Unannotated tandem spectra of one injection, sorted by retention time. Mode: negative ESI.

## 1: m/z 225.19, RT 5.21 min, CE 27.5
<mz_values>207.13 225.15</mz_values>
<intensity_values>4 100</intensity_values>

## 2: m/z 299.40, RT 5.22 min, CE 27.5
<mz_values>113.12 167.07 169.12 182.97 183.97 185.03 185.95 234.30 239.25 253.26 254.24 280.29 281.27 282.24 297.52 299.17</mz_values>
<intensity_values>4 5 7 29 36 29 4 3 6 57 16 8 100 20 20 9</intensity_values>

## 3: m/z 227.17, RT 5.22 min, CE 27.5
<mz_values>208.11 209.18 227.21</mz_values>
<intensity_values>54 5 100</intensity_values>

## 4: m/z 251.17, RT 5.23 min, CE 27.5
<mz_values>152.10 205.34 206.16 207.05 232.20 248.27</mz_values>
<intensity_values>4 15 100 8 12 5</intensity_values>

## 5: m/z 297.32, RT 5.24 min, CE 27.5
<mz_values>139.07 155.02 182.92 183.99 185.01 197.01 198.04 225.24 233.16 253.21 254.29 279.23 297.19</mz_values>
<intensity_values>23 19 82 66 7 4 6 5 13 100 15 6 42</intensity_values>

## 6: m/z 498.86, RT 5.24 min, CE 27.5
<mz_values>225.22 249.24 284.98 392.42 394.45 413.34 418.36 423.21 425.34 426.32 431.59 439.41 441.36 453.36 454.52 455.42 461.34 462.34 463.33 467.22 479.34 481.39</mz_values>
<intensity_values>10 46 12 5 7 9 7 6 100 27 7 7 21 10 27 18 6 7 9 10 9 51</intensity_values>

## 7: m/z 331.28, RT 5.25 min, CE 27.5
<mz_values>313.28 314.27 331.29</mz_values>
<intensity_values>100 23 4</intensity_values>

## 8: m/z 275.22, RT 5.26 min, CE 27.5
<mz_values>177.21 231.20 257.15</mz_values>
<intensity_values>12 100 6</intensity_values>

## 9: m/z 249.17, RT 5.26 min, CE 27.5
<mz_values>151.18 205.16 231.20</mz_values>
<intensity_values>5 100 6</intensity_values>

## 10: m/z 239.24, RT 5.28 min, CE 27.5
<mz_values>221.13 222.28 239.17</mz_values>
<intensity_values>10 1 100</intensity_values>

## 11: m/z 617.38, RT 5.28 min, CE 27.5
<mz_values>223.03 241.02 257.19 258.25 301.19 302.35 315.00 315.97 333.08 437.16 438.23</mz_values>
<intensity_values>6 41 26 3 85 20 68 7 4 100 19</intensity_values>

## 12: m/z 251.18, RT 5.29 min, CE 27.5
<mz_values>231.28 233.18 234.19 251.19</mz_values>
<intensity_values>4 100 5 10</intensity_values>

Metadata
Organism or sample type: Rattus norvegicus
Instrument: Thermo Q Exactive Orbitrap
Method: negative mode, reversed phase C18-PFP
Material: brain tissue
Sample: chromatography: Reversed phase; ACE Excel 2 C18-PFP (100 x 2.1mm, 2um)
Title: Cocaine administration and withdrawal
Accession: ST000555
